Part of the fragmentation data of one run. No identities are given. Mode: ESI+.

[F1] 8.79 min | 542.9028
524.8593 23
524.3574 26
487.3333 8
469.3214 8
447.3028 8
429.2934 23
411.2818 11
371.2488 21
353.2398 8
337.1127 14
295.1968 9
233.1794 8
215.1696 17
175.1364 14
158.1304 9
157.1261 100
117.0926 16
115.0786 23
99.0831 33
81.0336 10

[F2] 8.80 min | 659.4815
657.5005 6
622.4387 5
621.4318 18
603.4146 5
564.3951 8
563.3918 21
561.3762 9
545.3788 7
506.3474 6
505.3466 20
503.3272 5
487.3404 8
448.3044 8
447.3047 23
429.2906 11
390.2642 8
389.2601 29
371.2500 13
331.2147 13
314.2095 6
313.2049 19
291.2216 11
255.1620 10
233.1797 35
186.1293 7
176.1407 6
175.1374 72
157.1257 25
157.1076 11
117.0945 100
115.0781 16
108.0904 5
99.0833 15
81.0334 11

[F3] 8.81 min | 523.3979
233.1787 21
175.1371 36
157.1263 37
133.0893 7
118.0957 7
117.0944 100
115.0781 51
99.0839 41
97.0699 7
87.0457 9
81.0726 11
59.0528 11

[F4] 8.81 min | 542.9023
541.3632 12
524.8594 9
524.3544 19
505.3463 8
487.3333 11
447.2975 8
429.2938 17
411.2856 7
389.2567 7
371.2504 18
353.2360 9
337.1143 18
295.1962 10
233.1821 7
215.1700 9
175.1382 10
158.1285 14
157.1270 100
117.0939 14
115.0785 16
99.0824 28

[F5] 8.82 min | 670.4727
670.4734 100
621.4379 1
563.3874 2
505.3479 2
448.3065 1
447.3019 2
389.2587 2
371.2480 1
365.1439 1
331.2178 1
325.2080 1
313.2077 1
233.1804 2
186.1298 1
175.1368 3
157.1269 1
157.1071 1
117.0938 3
99.0827 1
81.0329 1

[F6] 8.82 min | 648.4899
338.1163 14
337.1130 100
233.1808 5
175.1371 13
157.1266 5
137.1112 3
117.0942 15
115.0783 5
108.0890 5
99.0828 3
87.0458 5

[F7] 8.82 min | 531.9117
529.4191 72
527.3708 10
487.3316 8
470.3228 3
469.3239 8
430.2903 4
429.2958 25
412.2866 5
411.2853 8
372.2574 5
371.2494 21
354.2459 6
353.2376 20
313.2058 6
295.1953 12
255.1637 4
233.1808 10
215.1696 10
175.1388 9
158.1277 6
157.1266 100
117.0932 17
115.0772 20
100.0860 4
99.0831 32
97.0670 3
81.0729 4
81.0360 5

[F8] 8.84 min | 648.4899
645.5089 3
338.1154 11
337.1134 100
278.9972 5
233.1792 5
175.1380 10
157.1271 6
137.1105 3
117.0938 15
115.0782 6
108.0887 6
99.0833 6
87.0466 7

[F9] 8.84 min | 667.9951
622.4368 13
621.4364 40
564.3929 15
563.3911 45
506.3468 17
505.3488 42
503.3289 17
447.3026 73
407.2169 13
390.2589 15
389.2612 51
371.2481 20
365.1445 47
331.2173 27
325.2049 32
313.2061 28
278.9966 13
233.1788 49
215.1504 16
186.1271 31
175.1377 68
157.1080 41
118.0962 12
117.0943 100
115.0792 12
99.0832 27
81.0342 20

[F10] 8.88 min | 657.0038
655.4683 12
622.4396 13
621.4277 45
619.4152 17
564.3973 11
563.3893 42
561.3727 14
506.3516 13
505.3478 43
504.3434 11
503.3304 15
487.3335 11
448.3034 11
447.3038 59
445.2880 20
389.2598 63
387.2457 16
371.2537 18
339.1170 18
338.1177 12
331.2173 22
329.1971 20
313.2049 20
291.2278 14
279.1332 16
255.1669 13
233.1814 29
231.1655 10
175.1373 78
157.1265 27
157.1056 22
117.0941 100
115.0780 100
108.0883 16
99.0836 29
97.0675 12

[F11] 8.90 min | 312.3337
312.3341 100
310.3180 2
150.0656 4
149.0631 79
105.0362 31
95.0505 2
88.0775 12

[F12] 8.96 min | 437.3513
437.3510 100
423.3687 20
405.3578 6
303.2353 5
287.2427 39
285.2276 6
245.1971 5
235.1748 20
233.1957 14
231.1846 5
217.2002 8
215.1812 6
205.1993 4
203.1791 6
203.1483 8
191.1843 10
189.1687 12
187.1530 8
180.9925 5
177.1699 10
175.1546 8
173.1372 6
163.1130 4
161.1378 5
149.1366 6
149.0994 14
147.1161 5
137.1345 10
135.1194 12
135.0824 7
123.1190 9
121.1044 17
119.0881 9
109.1037 14
107.0879 11
95.0885 5

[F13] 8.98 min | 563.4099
561.3876 8
545.3765 6
527.3613 6
488.3334 3
487.3326 8
485.3163 3
470.3336 3
469.3221 7
430.2977 5
429.2917 17
427.2714 2
411.2793 9
372.2547 4
371.2501 17
354.2392 4
353.2390 9
313.2074 4
295.1946 11
273.2127 3
255.1634 3
233.1809 6
215.1685 13
175.1373 6
158.1300 10
157.1265 100
117.0934 13
115.0783 15
99.0829 31
81.0721 3
81.0338 5

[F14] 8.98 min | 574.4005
574.4014 100
553.3777 1
429.2901 1
371.2516 1
365.1441 1
353.2353 1
337.1128 2
261.1146 1
257.0376 1
215.1664 1
158.1299 1
157.1261 3
115.0767 1
99.0837 1

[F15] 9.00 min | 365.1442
365.1432 100
243.1035 10

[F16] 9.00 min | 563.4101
561.3810 4
545.3795 8
528.3672 3
527.3640 7
488.3373 3
487.3358 13
470.3245 3
469.3239 9
430.2924 5
429.2918 24
411.2799 8
372.2526 6
371.2495 23
354.2393 3
353.2361 17
337.1129 4
313.2039 6
296.1972 3
295.1948 13
273.2120 4
273.1799 3
255.1641 3
233.1812 8
215.1685 15
175.1362 8
158.1290 12
157.1263 100
117.0937 14
115.0783 26
101.0976 3
99.0825 26
81.0736 3
81.0332 8

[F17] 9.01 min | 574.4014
574.4014 100
553.8788 1
553.3768 1
487.3401 1
429.2943 1
371.2494 1
365.1430 1
337.1133 1
295.1959 1
261.1154 1
215.1702 1
157.1262 4
115.0776 1
99.0825 1

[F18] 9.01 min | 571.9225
569.4487 8
553.8885 5
553.3763 22
505.3532 7
487.3333 6
429.2901 14
371.2486 16
365.1388 7
353.2371 9
337.1136 13
313.2068 5
295.1910 11
233.1794 6
215.1687 13
177.1232 10
158.1308 8
157.1264 100
117.0943 13
115.0772 14
99.0832 25

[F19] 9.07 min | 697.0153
695.4827 14
694.4794 23
693.4739 47
680.4817 10
679.4733 37
622.4372 14
621.4323 39
564.3901 11
563.3880 46
561.3691 9
506.3495 13
505.3481 60
503.3255 12
447.3022 61
429.2885 11
390.2606 16
389.2581 71
371.2461 18
331.2171 31
313.2057 23
291.2227 16
255.1605 15
244.1764 11
233.1805 39
186.1288 36
184.0764 10
177.1213 16
175.1367 63
157.1255 35
157.1065 38
137.1094 12
117.0940 100
115.0780 35
99.0834 15

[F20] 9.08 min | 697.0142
695.5096 10
693.4703 17
680.4803 13
679.4758 32
677.4627 10
622.4398 14
621.4363 42
564.3896 11
563.3877 47
561.3670 16
545.3747 10
506.3505 15
505.3480 50
503.3284 16
448.3040 12
447.3026 48
445.2912 14
390.2617 16
389.2602 66
387.2441 15
371.2537 20
331.2177 18
313.2043 24
255.1596 17
233.1804 49
215.1487 17
186.1281 30
175.1369 50
157.1263 23
157.1094 23
117.0931 100
115.0787 51
108.0886 12
99.0826 21
87.0467 13
81.0337 13

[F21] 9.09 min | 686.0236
684.4667 15
683.4587 14
679.4754 34
622.4334 11
621.4291 25
619.4130 18
564.3988 9
563.3832 34
561.3674 10
506.3505 9
505.3448 38
503.3297 14
448.3079 13
447.3000 51
446.2908 10
445.2868 21
390.2627 9
389.2595 55
387.2406 28
331.2155 19
329.1984 10
313.2058 21
311.1904 15
255.1619 19
233.1795 30
175.1378 51
173.1208 16
157.1257 25
157.1097 13
156.0988 10
117.0938 76
115.0780 100
108.0879 14
99.0829 23
97.0661 14
87.0459 13

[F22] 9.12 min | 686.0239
684.4712 41
683.9659 15
683.4664 14
679.4772 10
677.4611 13
621.4288 10
563.3901 10
561.3779 13
549.5037 7
505.3445 13
503.3254 21
447.3025 17
445.2853 28
389.2567 12
388.2440 7
387.2413 35
369.2266 8
331.2176 7
329.2007 14
321.0695 15
311.1889 16
289.2075 7
233.1820 13
231.1641 12
197.1179 7
175.1378 29
173.1202 13
157.1265 20
156.0960 8
117.0931 26
116.0835 8
115.0780 100
101.0629 6
99.0831 13
97.0659 10
81.0327 9

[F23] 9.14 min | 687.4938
685.9733 15
685.4755 34
684.9730 60
684.4683 98
679.4666 6
677.4623 7
621.4252 6
619.4199 10
563.3858 9
561.3694 12
503.3317 21
485.3217 6
447.3029 10
446.2896 7
445.2876 28
389.2626 7
387.2443 20
369.2350 8
331.2195 7
329.1976 7
311.1901 11
233.1801 10
231.1655 12
185.1202 7
175.1347 17
173.1205 13
157.1258 14
156.1007 6
117.0948 26
116.0839 8
115.0782 100
108.0886 7
99.0821 11
97.0662 8
87.0463 8
81.0337 9

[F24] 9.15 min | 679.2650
677.4623 6
676.4662 2
367.1530 3
366.1479 22
365.1434 100
339.1200 2
338.1169 8
337.1118 39
175.1375 3
117.0928 3
115.0780 3
87.0462 3

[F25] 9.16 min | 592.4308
585.4048 4
546.3784 3
545.3756 6
527.3693 6
488.3431 3
487.3355 9
470.3234 3
469.3243 8
430.2963 5
429.2912 22
411.2794 4
371.2484 20
353.2366 13
313.2053 6
295.1959 7
273.2083 4
255.1625 4
233.1792 6
216.1671 2
215.1669 14
177.1218 6
175.1376 9
158.1272 8
157.1259 100
117.0944 12
115.0786 19
101.0988 2
100.0872 2
99.0828 22
97.0689 3
81.0333 6

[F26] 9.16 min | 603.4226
603.4219 100
601.4707 2
601.4134 1
582.8986 1
582.3938 1
429.2924 1
371.2489 1
365.1408 2
353.2385 1
295.1944 1
261.1176 1
215.1691 1
175.1366 1
157.1262 6
117.0940 1
115.0779 1
99.0826 2

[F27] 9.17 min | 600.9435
597.9220 9
582.9019 8
582.3955 11
563.3901 5
545.3732 5
429.2943 17
411.2802 5
372.2525 5
371.2495 15
365.1441 19
353.2379 6
295.1927 7
261.1154 7
233.1804 5
215.1684 21
206.1449 7
177.1220 8
158.1283 12
157.1259 100
117.0924 11
115.0781 24
99.0826 22

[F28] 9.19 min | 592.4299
585.4102 5
546.3799 2
545.3765 7
527.3681 6
488.3315 3
487.3315 10
469.3251 7
430.2941 4
429.2911 19
412.2833 2
411.2789 9
372.2497 4
371.2486 22
354.2436 2
353.2377 13
313.2025 3
296.1943 3
295.1947 10
273.2125 3
255.1628 4
233.1797 7
216.1703 2
215.1691 16
175.1357 7
159.1392 4
158.1296 12
157.1259 100
117.0934 15
115.0775 22
101.0991 3
99.0824 32
81.0724 3
81.0339 8

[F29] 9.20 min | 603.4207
603.4216 100
582.3989 1
429.2898 1
371.2498 1
365.1421 1
353.2376 1
215.1672 1
158.1306 1
157.1260 5
115.0785 1
99.0826 1

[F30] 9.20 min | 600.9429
583.4001 5
582.8968 6
582.3980 15
545.3722 5
487.3310 9
469.3240 7
429.2935 13
411.2849 5
371.2483 16
365.1443 14
353.2369 10
295.1937 7
273.2120 7
255.1636 4
233.1801 5
215.1689 19
177.1208 9
175.1368 10
158.1294 11
157.1258 100
117.0934 9
115.0779 18
99.0824 29

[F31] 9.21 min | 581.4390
337.1078 5
291.2181 5
265.1478 4
251.1878 4
234.1852 5
233.1802 18
215.1705 4
175.1364 64
159.1405 6
158.1271 6
157.1262 66
133.0879 4
118.0961 9
117.0934 100
116.0807 5
115.0774 40
100.0864 6
99.0830 40
97.0671 13
87.0464 15
81.0726 11
79.0605 4
59.0532 9

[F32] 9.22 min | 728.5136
728.5140 100
726.5162 2
726.1810 3
725.8486 5
725.5083 4
724.9819 1
680.4775 1
679.4716 2
622.4322 1
621.4288 2
564.3907 1
563.3890 2
506.3463 1
505.3441 3
487.3347 1
448.3049 1
447.3025 3
429.2893 1
389.2584 2
371.2475 1
331.2169 1
313.2074 1
291.2231 1
255.1606 1
244.1712 1
233.1791 2
215.1515 1
186.1278 2
184.0760 2
175.1365 3
157.1247 1
157.1057 1
117.0938 4
115.0770 1
99.0822 1
81.0339 1

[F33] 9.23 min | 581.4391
579.4232 4
578.6730 4
562.5200 3
338.1167 6
337.1124 10
309.2339 4
291.2224 5
267.1608 5
233.1786 15
215.1632 3
176.1414 3
175.1375 49
159.1413 3
158.1289 6
157.1257 52
118.0962 5
117.0936 100
115.0778 38
101.0979 5
99.0833 30
97.0662 4
87.0476 5
59.0545 7

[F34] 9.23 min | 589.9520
587.5625 7
585.4123 5
546.3866 2
545.3765 6
527.3615 5
487.3325 9
470.3237 2
469.3186 4
430.2975 4
429.2906 17
411.2816 6
372.2516 3
371.2480 20
353.2373 11
313.2061 4
295.1936 10
273.2102 3
255.1615 3
233.1808 8
215.1680 14
177.1243 2
175.1356 6
159.1401 2
158.1283 8
157.1259 100
117.0939 12
115.0779 16
101.1001 3
100.0857 2
99.0833 30
97.0667 2
81.0334 8

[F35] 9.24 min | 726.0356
724.4829 44
724.4091 18
723.4058 36
680.4774 13
679.4764 34
622.4370 14
621.4304 41
564.3912 14
563.3875 56
506.3464 17
505.3448 53
448.3029 17
447.3008 60
429.2936 15
389.2589 63
371.2454 14
331.2169 23
313.2031 20
291.2229 16
244.1700 16
233.1794 47
215.1495 17
186.1283 39
175.1366 89
157.1249 19
157.1074 24
117.0935 100
115.0778 18
99.0833 19

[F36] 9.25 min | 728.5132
728.5134 100
726.8502 1
726.5154 2
726.1823 3
725.8434 4
725.5111 4
725.4120 1
724.9866 1
680.4769 1
679.4711 2
622.4322 1
621.4306 3
564.3931 1
563.3909 3
506.3479 1
505.3447 4
503.3274 1
448.3056 1
447.3032 4
429.2873 1
390.2627 1
389.2575 3
371.2492 1
331.2169 2
313.2046 2
255.1613 1
233.1797 2
215.1512 1
186.1283 2
184.0771 3
175.1370 3
157.1083 1
117.0934 4
115.0789 1
99.0831 1
81.0342 1

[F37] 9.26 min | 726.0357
724.4816 39
724.4045 22
723.4087 40
680.4764 22
679.4744 38
622.4350 15
621.4306 53
564.3936 22
563.3884 52
506.3456 21
505.3449 74
448.3060 17
447.3019 71
445.2861 13
438.2968 13
390.2601 14
389.2592 70
371.2471 19
331.2175 34
313.2058 28
291.2248 16
255.1631 13
233.1804 50
215.1504 25
186.1290 53
184.0773 19
175.1371 89
157.1249 33
157.1073 36
117.0939 100
115.0779 34
99.0827 30
87.0464 13

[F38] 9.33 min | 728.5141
728.5143 100
727.0046 2
726.8475 3
726.5180 13
726.3965 1
726.1829 20
725.8503 31
725.5144 28
725.4117 3
679.4746 3
622.4341 1
621.4354 3
570.4830 1
564.3937 1
563.3879 3
542.5001 1
506.3507 1
505.3488 4
503.3333 1
447.3047 5
445.2851 2
389.2602 4
387.2410 2
363.2949 1
337.1137 1
331.2167 1
186.1282 2
184.0778 9
175.1380 3
157.1260 2
157.1081 1
156.1007 1
117.0940 5
115.0780 5
99.0820 2
97.0679 1

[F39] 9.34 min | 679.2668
677.4759 2
676.9703 2
676.4767 4
367.1493 3
366.1478 24
365.1447 100
338.1165 8
337.1124 43
184.0776 2
101.0616 4

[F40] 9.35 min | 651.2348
339.1190 2
338.1166 19
337.1127 100
157.1259 2

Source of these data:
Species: Homo sapiens
Mass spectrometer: maXis
Study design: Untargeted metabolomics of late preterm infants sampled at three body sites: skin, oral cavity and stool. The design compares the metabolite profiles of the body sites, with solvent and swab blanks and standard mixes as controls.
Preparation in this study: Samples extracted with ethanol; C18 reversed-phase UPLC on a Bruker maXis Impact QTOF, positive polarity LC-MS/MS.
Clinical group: healthy late preterm infant
Method: C18 RP-UPLC maXis Impact positive mode
Material: oral cavity swab
Keywords: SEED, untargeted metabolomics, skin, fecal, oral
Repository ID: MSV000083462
